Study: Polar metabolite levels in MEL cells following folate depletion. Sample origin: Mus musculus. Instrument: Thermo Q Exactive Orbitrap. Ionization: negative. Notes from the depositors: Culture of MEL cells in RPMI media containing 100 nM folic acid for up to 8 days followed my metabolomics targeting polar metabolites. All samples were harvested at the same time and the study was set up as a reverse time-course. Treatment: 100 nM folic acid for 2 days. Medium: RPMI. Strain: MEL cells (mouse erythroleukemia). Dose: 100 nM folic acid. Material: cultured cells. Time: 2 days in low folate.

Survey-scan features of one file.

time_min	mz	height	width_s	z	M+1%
12.05	524.901	3.5e4	12	-	-
12.05	190.919	3.3e4	14	-	-
12.07	512.922	2.0e5	9	2	45
12.07	501.218	5.7e4	12	-	-
12.08	261.073	4.8e5	16	1	11
12.08	240.978	3.2e5	16	-	-
12.08	267.439	2.8e5	14	-	-
12.08	414.973	1.5e5	21	-	-
12.08	440.944	1.5e5	16	-	-
12.08	542.891	1.5e5	14	-	-
12.08	229.047	1.4e5	14	-	-
12.08	502.437	1.2e5	12	2	54
12.08	522.942	8.9e4	16	-	-
12.08	482.916	8.4e4	14	-	-
12.08	281.016	8.4e4	19	-	-
12.08	289.950	7.1e4	14	-	-
12.08	164.940	6.9e4	14	-	-
12.08	138.988	6.6e4	21	-	-
12.08	439.089	6.4e4	12	-	-
12.08	113.036	5.9e4	51	-	-
12.08	966.937	4.6e4	9	-	-
12.08	453.904	4.3e4	12	-	-
12.08	187.098	3.9e4	14	-	-
12.08	123.025	3.7e4	9	-	-
12.12	264.943	2.4e5	16	-	-
12.12	282.954	2.3e5	12	-	-
12.12	421.961	1.8e5	12	-	-
12.12	125.900	1.5e5	12	-	-
12.12	304.983	1.5e5	12	-	-
12.12	264.953	1.3e5	28	-	-
12.12	335.990	1.3e5	16	-	-
12.12	372.985	1.3e5	19	-	-
12.12	232.011	1.2e5	33	-	-
12.12	135.946	1.1e5	79	-	-
12.12	429.950	8.6e4	12	-	-
12.12	437.927	7.6e4	19	-	-
12.12	362.052	6.9e4	19	-	-
12.12	252.915	6.6e4	9	-	-
12.12	135.046	4.6e4	26	-	-
12.12	201.496	4.2e4	12	-	-
12.16	302.967	3.7e5	12	-	-
12.16	174.938	2.1e5	14	-	-
12.16	306.999	1.5e5	12	-	-
12.16	194.937	1.1e5	14	-	-
12.16	320.978	8.8e4	9	-	-
12.16	398.958	8.2e4	12	-	-
12.16	380.959	6.5e4	9	-	-
12.16	94.965	4.7e4	19	-	-
12.16	154.015	4.0e4	44	-	-
12.20	360.972	5.8e5	14	1	6
12.20	211.002	2.8e5	21	-	-
12.20	376.937	2.0e5	16	-	-
12.20	98.967	1.4e5	226	-	-
12.20	678.991	1.4e5	12	-	-
12.20	176.917	1.1e5	12	-	-
12.20	97.960	7.1e4	12	-	-
12.20	241.013	6.5e4	19	-	-
12.20	137.025	5.2e4	246	-	-
12.20	138.981	4.7e4	14	-	-
12.20	163.062	4.0e4	42	-	-
12.20	127.052	3.9e4	9	-	-
12.24	196.924	5.6e5	12	-	-
12.24	191.010	5.3e5	12	-	-
12.24	98.956	4.9e5	14	-	-
12.24	118.942	4.5e5	12	-	-
12.24	144.981	3.5e5	14	-	-
12.24	152.918	3.1e5	14	-	-
12.24	388.936	2.3e5	14	-	-
12.24	125.901	1.9e5	9	-	-
12.24	458.939	1.6e5	12	-	-
12.24	195.927	1.4e5	9	-	-
12.24	138.971	1.4e5	21	-	-
12.24	169.493	1.4e5	16	-	-
12.24	171.140	1.3e5	227	-	-
12.24	196.932	1.2e5	12	-	-
12.24	191.089	1.1e5	14	-	-
12.24	91.022	9.2e4	484	-	-
12.24	338.974	8.9e4	9	-	-
12.24	493.455	7.1e4	16	-	-
12.24	272.042	6.3e4	14	-	-
12.24	134.916	5.5e4	9	-	-
12.24	152.036	4.0e4	9	-	-
12.24	422.463	4.0e4	12	-	-
12.28	391.034	5.9e5	12	1	22
12.28	128.036	5.7e5	12	-	-
12.28	375.039	4.4e5	19	1	18
12.28	191.032	2.7e5	21	-	-
12.28	190.933	2.5e5	19	-	-
12.28	216.910	1.8e5	12	-	-
12.28	579.947	1.5e5	9	-	-
12.28	409.044	1.4e5	12	-	-
12.28	390.038	1.3e5	9	-	-
12.28	310.970	1.3e5	12	-	-
12.28	374.043	1.1e5	19	-	-
12.28	580.261	1.0e5	182	-	-
12.28	363.037	9.7e4	14	-	-
12.28	312.951	7.0e4	19	-	-
12.28	336.328	6.0e4	19	-	-
12.32	246.978	4.9e5	14	-	-
12.32	213.002	3.9e5	16	-	-
12.32	228.967	3.1e5	14	-	-
12.32	231.000	2.5e5	16	-	-
12.32	95.006	1.4e5	14	-	-
12.32	260.476	1.3e5	19	-	-
12.32	406.994	1.2e5	9	-	-
12.32	240.486	8.9e4	14	-	-
12.32	296.974	8.3e4	9	-	-
12.32	420.995	7.6e4	12	-	-
12.32	425.005	6.9e4	12	-	-
12.32	821.980	5.1e4	9	-	-
12.32	168.013	4.8e4	14	-	-
12.32	128.012	4.2e4	12	-	-
12.32	506.060	3.4e4	14	-	-
12.36	217.017	5.0e5	16	-	-
12.36	191.027	4.9e5	21	-	-
12.36	252.469	2.7e5	14	-	-
12.36	191.110	2.4e5	19	-	-
12.36	105.936	2.3e5	233	-	-
12.36	191.035	1.8e5	16	-	-
12.36	259.459	1.5e5	19	-	-
12.36	216.021	1.5e5	16	-	-
12.36	266.947	1.2e5	14	-	-
12.36	264.976	8.9e4	12	-	-
12.36	299.030	7.4e4	12	-	-
12.36	190.995	7.0e4	12	-	-
12.36	534.901	6.4e4	14	-	-
12.36	500.952	6.3e4	7	-	-
12.36	169.000	3.5e4	12	-	-
12.37	519.925	1.6e5	15	-	-
12.39	183.997	4.3e5	19	-	-
12.39	537.936	3.2e5	16	-	-
12.39	205.036	1.2e5	19	-	-
12.39	191.038	9.7e4	19	-	-
12.39	268.960	7.6e4	14	-	-
12.39	365.038	7.4e4	19	-	-
12.39	444.954	7.0e4	12	-	-
12.39	228.976	6.7e4	16	-	-
12.39	492.963	6.5e4	12	-	-
12.39	250.987	6.3e4	33	-	-
12.39	164.940	5.3e4	14	-	-
12.39	309.173	4.8e4	7	-	-
12.39	140.036	3.9e4	40	-	-
12.39	289.034	3.9e4	12	-	-
12.39	553.000	3.6e4	9	-	-
12.43	371.976	2.9e5	35	-	-
12.43	230.530	1.9e5	14	-	-
12.43	462.068	1.5e5	14	-	-
12.43	390.983	9.9e4	33	-	-
12.43	541.907	7.9e4	16	-	-
12.43	174.947	6.3e4	61	-	-
12.43	226.182	3.8e4	14	-	-
12.43	166.015	3.7e4	23	-	-
12.43	102.020	3.7e4	26	-	-
12.43	175.062	3.7e4	12	-	-
12.43	501.444	3.3e4	7	-	-
12.47	128.036	5.4e5	21	1	7
12.47	301.532	2.3e5	19	-	-
12.47	450.950	1.3e5	28	-	-
12.47	322.046	9.5e4	30	-	-
12.47	101.061	8.1e4	482	-	-
12.47	72.970	4.6e4	30	-	-
12.47	127.052	4.4e4	21	-	-
12.47	123.057	3.8e4	12	-	-
12.47	248.974	3.5e4	64	-	-
12.47	285.050	3.4e4	16	-	-
12.49	500.973	9.3e4	30	-	-
12.51	241.013	4.0e4	9	-	-
12.51	190.989	3.5e4	9	-	-
12.51	126.056	3.3e4	23	-	-
12.51	542.891	3.2e4	16	-	-
12.55	319.032	6.8e4	19	-	-
12.55	199.002	6.0e4	16	-	-
12.59	191.012	3.0e5	23	-	-
12.59	399.012	1.3e5	16	-	-
12.59	338.041	9.7e4	14	-	-
12.59	212.835	6.6e4	56	-	-
12.63	191.039	4.5e4	9	-	-
12.63	142.999	3.9e4	28	-	-
12.63	336.900	3.8e4	86	-	-
12.63	346.057	3.5e4	21	-	-
12.63	163.025	3.0e4	14	-	-
12.67	99.020	5.0e4	26	-	-
12.67	131.072	4.0e4	325	-	-
12.67	191.003	4.0e4	19	-	-
12.67	168.013	3.8e4	51	-	-
12.67	402.274	3.7e4	16	-	-
12.67	173.083	3.4e4	137	-	-
12.70	247.010	2.4e5	16	-	-
12.70	429.022	1.2e5	16	-	-
12.70	295.997	1.1e5	14	-	-
12.70	154.999	8.0e4	28	-	-
12.70	339.201	7.2e4	142	-	-
12.70	132.868	6.9e4	23	-	-
12.70	131.083	6.0e4	16	-	-
12.70	235.171	5.6e4	259	-	-
12.70	223.799	4.3e4	28	-	-
12.70	94.984	4.0e4	14	-	-
12.70	263.476	3.9e4	21	-	-
12.70	191.045	3.8e4	14	-	-
12.70	276.933	3.7e4	19	-	-
